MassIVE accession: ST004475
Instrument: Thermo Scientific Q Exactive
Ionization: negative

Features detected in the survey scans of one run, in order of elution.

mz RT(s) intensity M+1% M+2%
145.989 440 6.5e4 - -
290.024 440 5.8e4 - -
312.172 440 3.1e4 - -
224.803 440 2.3e5 - -
355.995 440 2.9e4 - -
134.866 441 2.4e5 - -
123.858 443 1.0e5 - -
125.855 443 7.8e4 - -
123.989 444 3.2e4 - -
123.947 444 1.0e5 - -
216.830 444 9.0e4 - -
125.945 444 8.2e4 - -
124.899 444 4.0e4 - -
123.857 446 9.9e4 - -
167.852 446 8.2e4 - -
125.854 446 7.4e4 - -
182.010 446 7.2e4 - -
141.070 447 2.0e5 - -
288.120 447 9.7e4 - -
123.946 447 7.7e4 - -
83.001 447 4.9e4 - -
120.987 447 3.0e4 - -
133.064 447 1.1e5 - -
140.963 448 3.2e5 - -
250.031 448 2.5e5 9 -
103.025 449 2.9e4 - -
228.049 449 2.0e5 12 -
231.023 449 1.9e5 - -
315.081 449 1.6e5 - -
337.063 449 1.0e5 - -
359.045 449 7.9e4 - -
497.093 449 7.0e4 - -
114.020 449 6.3e4 - -
332.034 449 5.9e4 - -
98.056 449 5.5e4 - -
519.075 449 5.3e4 - -
147.043 449 5.0e4 - -
366.990 449 3.1e4 - -
206.058 450 4.8e4 - -
100.040 450 4.3e4 - -
475.111 450 4.2e4 - -
171.848 450 3.5e4 - -
209.042 450 3.1e4 - -
179.038 450 1.6e5 - -
103.059 450 7.9e4 - -
140.964 451 3.3e5 - -
145.990 451 1.5e5 - -
156.998 451 7.1e4 - -
132.992 451 3.5e4 - -
413.124 452 5.1e4 - -
326.188 452 3.3e4 - -
664.117 453 5.2e4 - -
339.200 453 2.9e4 - -
335.171 453 3.6e4 - -
133.064 454 2.2e5 - -
305.906 454 9.6e4 - -
275.114 454 3.6e4 - -
241.012 454 3.2e4 - -
157.123 455 1.8e5 - -
307.074 455 7.5e4 - -
203.056 455 6.2e4 - -
173.057 455 4.1e4 - -
254.078 455 3.3e4 - -
132.965 456 2.9e5 - -
350.040 456 1.7e5 - -
321.087 456 1.7e5 - -
304.061 456 1.1e5 - -
613.161 456 5.3e4 - -
657.124 456 5.1e4 - -
305.045 456 4.1e4 - -
288.066 456 3.8e4 - -
71.014 457 2.3e5 - -
635.142 457 7.0e4 - -
307.076 457 6.8e4 - -
279.035 457 6.8e4 - -
344.032 457 4.0e4 - -
413.170 457 3.7e4 - -
330.054 457 3.6e4 - -
121.072 457 3.1e4 - -
353.149 457 3.1e4 - -
141.070 458 3.2e5 - -
272.089 458 2.0e5 12 -
329.062 458 8.9e4 - -
309.076 458 5.4e4 - -
159.011 458 4.2e4 - -
181.135 458 4.2e4 - -
235.992 458 3.6e4 - -
236.988 459 1.4e5 - -
72.993 459 1.1e5 - -
306.041 459 6.2e4 - -
83.049 459 4.9e4 - -
224.068 459 4.5e4 - -
125.950 459 3.4e4 - -
217.992 459 3.0e4 - -
410.062 460 9.2e4 - -
100.004 460 7.4e4 - -
432.043 460 6.0e4 - -
679.106 460 5.1e4 - -
276.030 460 3.0e4 - -
186.104 460 1.7e5 - -
79.957 460 1.3e5 - -
74.024 460 1.2e5 - -
95.952 460 9.4e4 - -
118.014 460 6.9e4 - -
111.947 460 3.7e4 - -
137.028 460 3.1e4 - -
306.250 462 6.1e4 - -
83.001 462 4.5e4 - -
410.564 462 4.3e4 - -
141.071 462 3.3e5 - -
403.556 463 6.8e4 - -
372.022 463 4.9e4 - -
133.063 464 2.3e5 - -
140.964 466 3.1e5 - -
123.947 466 7.4e4 - -
125.946 466 5.7e4 - -
88.040 467 1.1e5 - -
125.855 467 5.8e4 - -
135.040 468 2.9e4 - -
247.971 468 3.6e4 - -
120.987 468 3.0e4 - -
267.066 469 3.0e4 - -
236.015 469 2.9e4 - -
123.858 469 7.5e4 - -
141.070 470 3.2e5 - -
140.963 472 3.1e5 - -
83.050 474 3.4e4 - -
179.038 474 1.6e5 - -
182.044 475 4.4e4 - -
142.051 475 5.2e4 - -
101.981 477 3.3e4 - -
112.041 478 9.7e4 - -
132.966 478 6.0e4 - -
140.963 480 3.1e5 - -
286.974 480 6.0e4 - -
394.136 482 3.9e4 - -
157.872 483 1.2e5 - -
157.871 484 7.7e4 - -
141.070 486 3.2e5 5 -
179.038 486 1.6e5 - -
123.946 486 8.2e4 - -
228.932 486 3.1e4 - -
125.945 487 6.4e4 - -
159.869 487 5.8e4 - -
83.049 487 5.1e4 - -
387.026 487 3.3e4 - -
140.964 489 3.3e5 - -
143.991 489 1.5e5 - -
204.971 489 1.3e5 - -
162.960 489 4.6e4 - -
310.935 489 3.1e4 - -
345.016 489 3.0e4 - -
352.946 490 3.3e4 - -
221.801 491 2.1e5 - -
123.858 491 8.8e4 - -
242.176 491 8.1e4 - -
125.855 491 6.7e4 - -
270.942 491 5.0e4 - -
141.071 491 2.8e5 - -
223.798 491 2.2e5 - -
133.064 492 4.8e4 - -
179.038 494 1.5e5 - -
217.108 494 4.6e4 - -
175.036 494 2.9e4 - -
83.001 495 5.8e4 - -
120.987 495 3.3e4 - -
607.078 495 3.0e4 - -
156.999 496 6.1e4 - -
83.001 496 5.0e4 - -
132.966 496 3.5e4 - -
172.961 496 3.1e4 - -
141.071 497 3.2e5 - -
413.124 497 8.1e4 - -
206.058 497 6.4e4 - -
219.563 497 4.6e4 - -
243.028 497 3.3e4 - -
182.920 497 3.2e4 - -
403.556 497 3.2e5 - -
173.956 497 2.7e5 - -
382.550 497 2.4e5 - -
606.074 497 1.6e5 - -
383.053 497 5.6e4 - -
302.534 497 4.9e4 - -
83.049 498 5.9e4 - -
304.115 498 1.3e5 - -
404.057 498 6.8e4 - -
236.879 499 6.8e4 - -
335.065 500 4.2e4 - -
178.815 500 3.3e4 - -
106.041 500 1.2e5 - -
123.858 501 8.6e4 - -
182.922 501 5.8e4 - -
217.108 501 4.8e4 - -
203.067 501 3.4e4 - -
245.845 501 6.5e4 - -
225.796 502 1.2e5 - -
217.836 503 1.2e5 - -
228.799 503 3.3e4 - -
179.919 503 3.1e4 - -
215.838 503 2.8e5 - -
224.804 503 2.1e5 - -
179.038 503 1.6e5 - -
141.070 503 1.2e5 15 -
182.922 503 5.8e4 - -
136.862 504 6.8e4 - -
118.942 504 5.3e4 - -
276.931 504 3.3e4 - -
83.050 504 2.9e4 - -
103.957 505 2.2e5 - -
98.956 505 2.0e5 - -
200.945 505 1.7e5 - -
178.963 505 1.0e5 - -
282.948 505 8.1e4 - -
216.909 505 4.6e4 - -
98.964 505 4.2e4 - -
247.843 505 6.5e4 - -
97.960 505 3.2e4 - -
159.887 505 2.9e4 - -
136.863 506 2.0e5 - -
125.855 506 5.8e4 - -
156.912 506 2.9e4 - -
176.817 506 3.0e4 - -
149.945 507 3.4e5 - -
134.866 507 2.3e5 - -
180.924 507 1.6e5 - -
238.877 507 5.6e4 - -
217.108 507 4.5e4 - -
226.801 508 1.0e5 - -
123.858 508 7.7e4 - -
189.052 508 5.5e4 - -
138.860 508 4.4e4 - -
179.038 508 1.6e5 - -
105.955 509 1.1e5 - -
270.003 509 1.7e5 - -
110.985 509 1.5e5 - -
283.029 509 3.5e4 - -
125.855 511 5.3e4 - -
83.001 511 4.4e4 - -
613.140 512 3.5e4 - -
123.947 512 8.8e4 - -
125.945 512 6.8e4 - -
121.072 512 3.1e4 - -
202.029 514 4.6e4 - -
271.999 514 6.6e4 - -
155.066 514 3.3e4 - -
428.059 515 2.9e4 - -
140.963 515 2.8e5 - -
383.052 515 2.0e5 - -
151.026 515 7.1e4 - -
766.108 516 4.8e4 - -
383.548 516 3.1e4 - -
179.038 517 1.8e5 - -
219.563 517 7.4e4 - -
92.025 517 5.2e4 - -
393.542 517 4.3e4 - -
302.534 518 9.6e4 - -
440.133 518 3.5e4 - -
628.056 518 4.4e4 - -
174.016 520 2.5e5 - -
171.006 520 2.4e5 - -
607.078 520 7.1e4 - -
175.025 520 5.6e4 - -
314.946 520 5.0e4 - -
120.021 520 3.1e4 - -
179.038 521 1.7e5 - -
140.964 522 2.7e5 5 -
125.946 522 3.9e4 - -
203.056 523 7.4e4 - -
684.084 523 3.7e4 - -
540.054 523 1.6e5 18 -
217.072 523 6.0e4 - -
744.105 523 4.5e4 - -
179.038 525 1.7e5 - -
218.006 526 1.6e5 - -
97.931 526 3.6e4 - -
140.963 528 3.1e5 - -
144.916 528 6.0e4 - -
83.050 529 3.2e4 - -
256.996 529 4.4e4 - -
159.939 530 1.9e5 - -
299.006 531 1.0e5 - -
323.029 531 6.5e4 - -
161.936 531 5.1e4 - -
83.001 531 4.7e4 - -
328.984 531 4.6e4 - -
221.060 531 3.2e4 - -
182.922 531 2.9e4 - -
140.963 532 3.1e5 5 -
613.140 532 7.7e4 22 -
100.926 532 6.8e4 - -
220.996 532 5.3e4 - -
142.925 532 3.5e4 - -
337.001 532 3.5e4 - -
120.987 532 3.1e4 - -
219.007 532 3.0e4 - -
156.945 533 3.6e4 - -
118.927 534 4.2e4 - -
111.009 534 1.1e5 - -
187.905 535 4.8e4 - -
176.019 535 2.9e4 - -
174.992 536 2.7e5 - -
568.058 536 5.2e4 - -
587.030 536 3.9e4 - -
83.050 537 3.6e4 - -
565.048 538 2.6e5 20 7
571.068 538 1.7e5 11 -
132.982 538 5.1e4 - -
165.019 539 2.1e5 9 -
83.001 540 4.3e4 - -
140.963 541 2.1e5 - -
148.907 541 8.9e4 - -
215.056 541 3.2e4 - -
205.072 542 1.2e5 10 -
280.957 542 5.1e4 - -
161.046 544 2.5e5 6 -
173.045 544 1.3e5 - -
217.108 544 3.0e4 - -
191.056 544 8.6e4 - -
141.070 545 2.0e5 - -
96.976 545 1.9e5 - -
189.041 545 7.3e4 - -
297.107 545 6.7e4 - -
123.027 545 5.6e4 - -
257.114 545 3.1e4 - -
98.972 546 2.1e5 - -
156.997 546 5.4e4 - -
131.035 546 2.4e5 6 -
179.038 546 1.7e5 - -
304.061 546 4.5e4 - -
319.089 546 3.2e4 - -
177.040 548 7.7e4 - -
198.954 548 6.7e4 - -
356.104 548 3.0e4 - -
175.025 550 1.1e5 - -
148.907 552 7.7e4 - -
205.035 553 6.8e4 - -
166.975 553 3.1e5 - -
169.985 553 1.7e5 - -
448.004 553 5.5e4 - -
259.022 554 5.5e4 - -
247.057 555 3.5e4 - -
141.071 556 1.9e5 - -
179.038 556 1.9e5 - -
240.871 556 6.4e4 - -
160.893 556 5.3e4 - -
162.893 557 6.9e4 - -
238.870 557 4.2e4 - -
122.033 557 1.7e5 - -
505.979 558 1.1e5 - -
83.001 558 4.3e4 - -
252.988 558 4.8e4 - -
158.893 558 3.0e4 - -
136.863 558 2.9e4 - -
159.894 559 4.9e4 - -
234.872 559 3.8e4 - -
122.033 560 1.7e5 - -
156.895 560 4.3e4 - -
237.871 560 3.9e4 - -
338.067 560 5.2e4 - -
140.964 561 1.9e5 - -
410.564 564 8.9e4 25 -
118.927 564 4.4e4 - -
141.071 564 1.9e5 - -
132.900 567 2.9e4 - -
140.963 567 2.0e5 - -
83.050 567 2.9e4 - -
114.934 568 1.7e5 - -
100.926 568 6.6e4 - -
142.925 568 6.3e4 - -
83.001 568 4.3e4 - -
136.892 568 1.9e5 - -
161.936 568 8.8e4 - -
192.911 568 7.2e4 - -
156.945 568 7.1e4 - -
159.939 569 3.3e5 - -
115.921 569 1.3e5 - -
118.927 569 1.0e5 - -
195.906 570 2.3e5 11 -
135.895 570 7.0e4 - -
179.038 570 1.9e5 - -
236.953 570 1.1e5 - -
216.854 570 9.3e4 - -
132.924 570 3.5e4 - -
425.081 571 8.4e4 - -
171.911 571 6.8e4 - -
174.934 572 5.7e4 - -
196.902 572 3.5e4 - -
161.914 572 1.0e5 - -
161.009 572 3.7e4 - -
140.963 573 1.9e5 - -
97.000 574 1.8e5 - -
96.939 574 1.7e5 - -
190.935 574 9.6e4 - -
78.981 574 6.7e4 - -
289.115 574 6.5e4 - -
78.936 574 6.3e4 - -
187.996 575 1.3e5 - -
191.104 575 9.3e4 - -
193.026 575 1.2e5 - -
173.009 576 1.1e5 - -
